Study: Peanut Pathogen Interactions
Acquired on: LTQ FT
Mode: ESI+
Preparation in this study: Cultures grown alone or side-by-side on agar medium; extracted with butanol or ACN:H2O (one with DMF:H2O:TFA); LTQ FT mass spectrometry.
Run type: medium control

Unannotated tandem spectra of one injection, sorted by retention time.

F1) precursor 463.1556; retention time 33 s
183.1600 = 12, 245.1891 = 23, 282.1080 = 18, 337.1443 = 96, 347.0680 = 17, 377.2048 = 19, 427.2123 = 15, 444.1721 = 81, 445.1577 = 100, 446.1569 = 32

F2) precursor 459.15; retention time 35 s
158.0011 = 5, 380.2790 = 4, 381.3012 = 25, 382.3065 = 4, 398.4303 = 22, 399.3060 = 100, 400.2975 = 16, 414.2259 = 5, 440.2090 = 30, 441.1809 = 24

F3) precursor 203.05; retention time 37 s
69.9883 = 7, 86.0214 = 52, 112.9714 = 8, 115.9743 = 9, 131.9644 = 49, 142.9553 = 24, 157.0542 = 37, 184.9760 = 100

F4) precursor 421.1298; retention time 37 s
146.8791 = 16, 202.8757 = 8, 259.1484 = 11, 308.1188 = 12, 321.1147 = 100, 347.1264 = 17, 384.1566 = 13, 402.1616 = 31, 403.1742 = 43, 404.1789 = 15

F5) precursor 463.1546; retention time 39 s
199.1417 = 14, 282.0974 = 20, 337.1395 = 92, 377.2206 = 15, 418.2058 = 15, 426.2200 = 14, 427.1961 = 14, 444.1765 = 79, 445.1707 = 100, 446.2007 = 32

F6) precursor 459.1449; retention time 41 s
157.9508 = 5, 245.0741 = 5, 380.4461 = 5, 381.3040 = 25, 398.4419 = 19, 399.2999 = 100, 400.2701 = 13, 440.2050 = 25, 441.1485 = 27, 442.1898 = 5

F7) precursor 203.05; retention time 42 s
85.9812 = 28, 112.9755 = 13, 115.8776 = 8, 132.0643 = 28, 142.9344 = 39, 157.0399 = 42, 174.9462 = 23, 184.8766 = 100, 193.9341 = 9

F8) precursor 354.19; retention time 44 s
173.9805 = 22, 241.1666 = 19, 264.0896 = 21, 272.3047 = 37, 279.0329 = 19, 283.1299 = 34, 308.1505 = 19, 310.1849 = 18, 335.2730 = 100, 336.1620 = 93

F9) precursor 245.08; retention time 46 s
85.9792 = 100, 129.0267 = 6, 131.9254 = 7, 185.0542 = 11, 199.0863 = 24, 217.0807 = 16, 226.2551 = 48, 227.0800 = 41, 228.2062 = 10, 235.2010 = 4

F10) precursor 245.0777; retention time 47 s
85.9259 = 100, 132.0905 = 11, 181.0410 = 6, 184.9865 = 6, 199.1593 = 18, 216.9558 = 21, 226.2075 = 34, 227.1649 = 46, 228.1108 = 11, 236.2709 = 6

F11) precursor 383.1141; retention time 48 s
127.9828 = 13, 162.9135 = 14, 234.1445 = 19, 308.1788 = 16, 309.1730 = 100, 322.3149 = 12, 327.2144 = 12, 338.1760 = 15, 365.2950 = 23, 366.1907 = 82

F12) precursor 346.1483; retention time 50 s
152.0623 = 49, 157.0733 = 15, 175.0254 = 21, 232.1001 = 14, 270.1750 = 19, 310.1565 = 18, 327.1576 = 30, 328.1524 = 100, 329.2432 = 21, 336.8633 = 13

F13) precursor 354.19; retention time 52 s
173.9362 = 33, 224.9693 = 17, 263.3069 = 21, 272.2827 = 34, 279.0687 = 18, 283.0813 = 25, 310.1525 = 21, 335.2739 = 84, 336.1479 = 100, 344.8917 = 22

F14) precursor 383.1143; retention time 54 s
127.9983 = 13, 234.1331 = 18, 308.1923 = 15, 309.1672 = 100, 322.1709 = 10, 327.2419 = 14, 338.2045 = 11, 340.1673 = 11, 365.2261 = 22, 366.1981 = 93

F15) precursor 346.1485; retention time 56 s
151.9098 = 45, 157.0368 = 15, 175.0096 = 18, 255.1746 = 12, 270.1036 = 25, 300.1180 = 13, 310.1791 = 16, 327.1750 = 35, 328.1551 = 100, 329.1621 = 18

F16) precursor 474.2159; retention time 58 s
163.0312 = 56, 263.0743 = 23, 343.0151 = 41, 357.2080 = 19, 360.1757 = 21, 414.2899 = 25, 455.2050 = 39, 456.1418 = 100, 457.1185 = 22, 464.6709 = 14

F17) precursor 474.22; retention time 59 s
162.9498 = 59, 263.1410 = 33, 342.3034 = 19, 343.0178 = 45, 357.0966 = 20, 360.1376 = 23, 414.2643 = 29, 455.4245 = 67, 456.2168 = 100, 457.1407 = 18

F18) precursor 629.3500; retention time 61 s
467.2917 = 14, 497.1801 = 12, 584.3562 = 20, 585.2310 = 12, 592.2789 = 14, 593.2289 = 12, 610.3322 = 100, 611.2512 = 62, 612.3054 = 15, 619.5041 = 16

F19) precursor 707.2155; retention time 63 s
507.3676 = 20, 660.2869 = 13, 662.3425 = 21, 663.2340 = 20, 670.3053 = 15, 674.4700 = 19, 688.3109 = 100, 689.2665 = 68, 690.3004 = 15, 697.7345 = 22

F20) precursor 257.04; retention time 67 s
87.9577 = 31, 101.9625 = 18, 116.0038 = 10, 139.9692 = 30, 197.1293 = 39, 211.1687 = 14, 214.1786 = 11, 238.0744 = 26, 239.0738 = 100, 240.1674 = 26

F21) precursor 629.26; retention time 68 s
466.4262 = 9, 467.2112 = 16, 509.2409 = 12, 515.2487 = 11, 569.2901 = 12, 584.2446 = 18, 585.4033 = 10, 592.3179 = 13, 610.3198 = 100, 611.2097 = 47

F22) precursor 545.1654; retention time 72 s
383.1570 = 19, 398.2194 = 25, 415.2498 = 27, 501.2561 = 22, 503.3120 = 50, 507.3091 = 18, 509.1999 = 26, 527.2183 = 100, 528.2281 = 65, 529.2085 = 35

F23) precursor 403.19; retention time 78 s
270.1719 = 18, 271.1269 = 11, 283.1691 = 35, 288.1664 = 13, 289.1191 = 16, 359.1283 = 10, 367.1864 = 13, 384.2049 = 56, 385.1722 = 100, 386.1691 = 19

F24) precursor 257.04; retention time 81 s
87.9905 = 37, 102.0244 = 21, 139.9985 = 30, 144.0047 = 12, 196.0924 = 15, 197.0119 = 36, 211.1415 = 15, 238.0835 = 35, 239.0674 = 100, 240.1126 = 32

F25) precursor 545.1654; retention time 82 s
383.2606 = 13, 398.3566 = 13, 432.2090 = 14, 485.3421 = 14, 486.2542 = 17, 501.2421 = 22, 503.3956 = 21, 509.1870 = 15, 527.2330 = 100, 528.2413 = 53

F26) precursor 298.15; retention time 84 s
122.9964 = 8, 135.9594 = 100, 162.9771 = 7, 224.0571 = 9, 252.0545 = 7, 254.1069 = 4, 279.1407 = 11, 280.1099 = 30, 281.2017 = 9, 288.8767 = 7

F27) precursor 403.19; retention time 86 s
270.1953 = 19, 283.2538 = 32, 288.2003 = 16, 289.1555 = 11, 290.1050 = 13, 359.2838 = 11, 367.1798 = 15, 384.2021 = 45, 385.1546 = 100, 386.2096 = 28

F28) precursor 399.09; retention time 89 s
175.0886 = 25, 229.1620 = 22, 268.1978 = 32, 282.1479 = 28, 286.1319 = 100, 299.0931 = 48, 371.1559 = 20, 380.1491 = 47, 381.1252 = 83, 382.1822 = 89

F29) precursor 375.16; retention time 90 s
129.0195 = 22, 285.1883 = 35, 291.1301 = 16, 300.0541 = 22, 318.1354 = 31, 331.1118 = 20, 356.2461 = 53, 357.1584 = 100, 358.1948 = 20, 359.3175 = 23

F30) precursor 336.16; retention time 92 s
194.0844 = 27, 204.0564 = 29, 206.1025 = 15, 262.0100 = 23, 277.1656 = 19, 290.1191 = 26, 292.1546 = 15, 308.0791 = 16, 318.1638 = 100, 319.1011 = 29

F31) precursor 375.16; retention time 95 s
285.1929 = 19, 300.0693 = 17, 318.1931 = 23, 331.1709 = 17, 339.2047 = 22, 356.2081 = 35, 357.1425 = 100, 358.1494 = 26, 359.1760 = 22, 365.9480 = 20

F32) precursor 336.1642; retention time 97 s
194.1146 = 18, 204.0063 = 33, 206.0471 = 21, 262.1007 = 19, 277.0507 = 29, 290.1280 = 23, 292.1400 = 19, 308.1769 = 16, 318.1477 = 100, 319.0976 = 28

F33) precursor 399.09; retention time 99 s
175.0942 = 22, 268.0493 = 33, 279.1201 = 24, 282.1499 = 19, 286.1103 = 100, 299.1103 = 27, 371.0351 = 25, 380.1592 = 53, 381.1425 = 68, 382.1714 = 84

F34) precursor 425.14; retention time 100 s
215.1541 = 11, 262.1432 = 12, 312.1721 = 11, 351.2029 = 17, 365.0989 = 33, 389.1954 = 9, 393.2043 = 12, 406.1754 = 31, 407.2455 = 100, 408.2410 = 15

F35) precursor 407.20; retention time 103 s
266.1313 = 19, 279.1091 = 17, 294.1533 = 28, 346.9213 = 62, 371.0779 = 17, 375.2401 = 19, 388.3300 = 29, 389.1176 = 100, 390.0846 = 22, 397.8454 = 32

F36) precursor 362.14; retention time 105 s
129.0514 = 21, 146.9780 = 15, 157.1301 = 12, 231.0311 = 20, 249.0394 = 25, 272.0724 = 68, 281.0173 = 50, 343.1407 = 100, 344.1531 = 95, 353.1516 = 17

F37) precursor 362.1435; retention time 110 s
128.9728 = 21, 157.0829 = 15, 231.0369 = 25, 249.0439 = 29, 272.0661 = 33, 281.0967 = 35, 317.1752 = 22, 343.1724 = 88, 344.1455 = 100, 352.9918 = 16

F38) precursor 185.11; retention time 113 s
69.9640 = 20, 110.9565 = 17, 111.8901 = 40, 123.0255 = 48, 124.9454 = 22, 139.0146 = 24, 141.0894 = 27, 157.0368 = 100, 167.0002 = 83, 168.1081 = 74

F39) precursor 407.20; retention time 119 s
213.0348 = 24, 266.1553 = 20, 294.0801 = 42, 308.1693 = 20, 347.0235 = 50, 349.1346 = 24, 361.1701 = 20, 363.1353 = 24, 389.1906 = 100, 390.2025 = 26

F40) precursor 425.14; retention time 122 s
215.1545 = 12, 262.1073 = 9, 312.2633 = 10, 351.2545 = 15, 365.1114 = 25, 389.1272 = 10, 393.2515 = 12, 406.1846 = 32, 407.2368 = 100, 408.2296 = 12

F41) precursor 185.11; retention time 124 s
69.9252 = 17, 112.0224 = 39, 123.0462 = 50, 137.0547 = 10, 139.0865 = 20, 140.1660 = 12, 149.0969 = 18, 157.0735 = 100, 167.0665 = 81, 167.9661 = 96

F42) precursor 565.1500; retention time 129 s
270.3206 = 21, 377.3782 = 14, 451.3451 = 16, 520.2905 = 19, 521.3358 = 15, 528.3032 = 18, 529.2299 = 14, 532.3292 = 31, 546.2319 = 100, 547.2690 = 66

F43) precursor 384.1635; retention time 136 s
175.0390 = 20, 286.1188 = 45, 287.0892 = 43, 294.9166 = 59, 309.1700 = 60, 310.1216 = 29, 324.9350 = 96, 349.0597 = 20, 367.2013 = 100, 368.2168 = 47

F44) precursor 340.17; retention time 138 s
241.0708 = 33, 265.1765 = 21, 266.0959 = 12, 283.0414 = 15, 294.0990 = 39, 296.0863 = 17, 321.2661 = 58, 322.1897 = 100, 323.1801 = 18, 324.9442 = 23

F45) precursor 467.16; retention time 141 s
305.0798 = 24, 347.0771 = 20, 377.2451 = 50, 407.1661 = 19, 422.2047 = 23, 435.2962 = 20, 448.1769 = 81, 449.1931 = 100, 450.2342 = 26, 457.5151 = 16

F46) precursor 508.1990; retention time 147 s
243.1280 = 23, 259.1263 = 13, 347.0505 = 64, 381.1722 = 100, 421.2477 = 42, 451.2288 = 13, 463.1770 = 10, 475.3445 = 15, 489.2422 = 25, 490.2136 = 23

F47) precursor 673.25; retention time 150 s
347.0358 = 22, 348.1655 = 22, 375.3001 = 10, 509.1557 = 36, 510.1408 = 100, 511.1678 = 27, 628.2745 = 16, 636.3083 = 15, 654.2782 = 65, 655.2847 = 37

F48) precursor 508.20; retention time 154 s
243.0420 = 25, 287.1732 = 11, 347.1737 = 26, 377.3047 = 12, 381.1606 = 100, 421.2299 = 37, 463.2585 = 13, 475.3483 = 22, 489.2230 = 42, 490.2468 = 35

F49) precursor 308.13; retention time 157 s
195.1455 = 57, 234.0822 = 48, 246.9904 = 80, 259.9807 = 20, 262.0967 = 25, 264.1300 = 23, 280.1514 = 32, 289.2256 = 24, 290.0694 = 100, 291.1627 = 16

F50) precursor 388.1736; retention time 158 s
129.0899 = 12, 175.1718 = 12, 270.1759 = 18, 274.2111 = 19, 288.2229 = 15, 352.1513 = 12, 369.2337 = 18, 370.1790 = 100, 371.2186 = 34, 378.9796 = 12

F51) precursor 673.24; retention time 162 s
347.0988 = 27, 348.0755 = 23, 375.1816 = 14, 509.1592 = 35, 510.1513 = 100, 511.2630 = 24, 628.3073 = 17, 636.3279 = 14, 654.2968 = 64, 655.2686 = 37

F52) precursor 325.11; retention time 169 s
166.0164 = 21, 212.0181 = 22, 250.1230 = 35, 251.1152 = 18, 252.1722 = 13, 279.1447 = 60, 281.1589 = 18, 306.3055 = 20, 307.1201 = 100, 308.1374 = 33

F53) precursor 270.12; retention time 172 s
135.9363 = 22, 136.9461 = 11, 137.9703 = 6, 179.9743 = 7, 210.0796 = 12, 211.0697 = 63, 224.0616 = 9, 238.1484 = 10, 252.0400 = 37, 253.0984 = 100

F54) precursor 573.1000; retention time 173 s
233.0527 = 12, 266.1072 = 14, 346.0032 = 25, 425.2125 = 13, 451.0881 = 16, 459.3126 = 14, 528.2875 = 21, 529.2725 = 12, 554.2058 = 100, 555.2542 = 53

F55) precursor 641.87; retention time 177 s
479.1046 = 10, 528.2836 = 7, 581.2178 = 11, 595.3062 = 8, 597.3339 = 30, 605.3391 = 17, 609.3163 = 16, 623.2569 = 100, 624.2701 = 39, 632.1282 = 12

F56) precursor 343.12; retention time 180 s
211.0615 = 50, 229.1075 = 77, 271.1204 = 16, 283.1271 = 23, 296.2032 = 34, 297.1335 = 30, 324.1989 = 84, 325.1411 = 100, 326.1995 = 51, 327.0958 = 33

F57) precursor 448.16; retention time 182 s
263.0981 = 21, 282.1292 = 25, 301.1801 = 16, 403.3102 = 17, 411.1516 = 17, 415.2124 = 16, 429.2257 = 100, 430.2149 = 84, 431.1281 = 22, 438.9270 = 18

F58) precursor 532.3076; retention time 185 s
352.0541 = 22, 385.1881 = 18, 415.0238 = 88, 458.3095 = 17, 488.2629 = 17, 489.2776 = 16, 513.4814 = 44, 514.2531 = 100, 515.1926 = 49, 523.0621 = 19

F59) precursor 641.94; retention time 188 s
479.2801 = 14, 555.3024 = 11, 567.2216 = 12, 595.2550 = 13, 597.2720 = 30, 605.3290 = 24, 609.2322 = 34, 623.2700 = 100, 624.2507 = 27, 632.0048 = 12

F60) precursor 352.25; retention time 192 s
157.9905 = 7, 216.9101 = 100, 254.1440 = 4, 278.0944 = 8, 282.2111 = 26, 306.1320 = 8, 308.2342 = 7, 334.1612 = 26, 335.1119 = 6, 343.3159 = 4
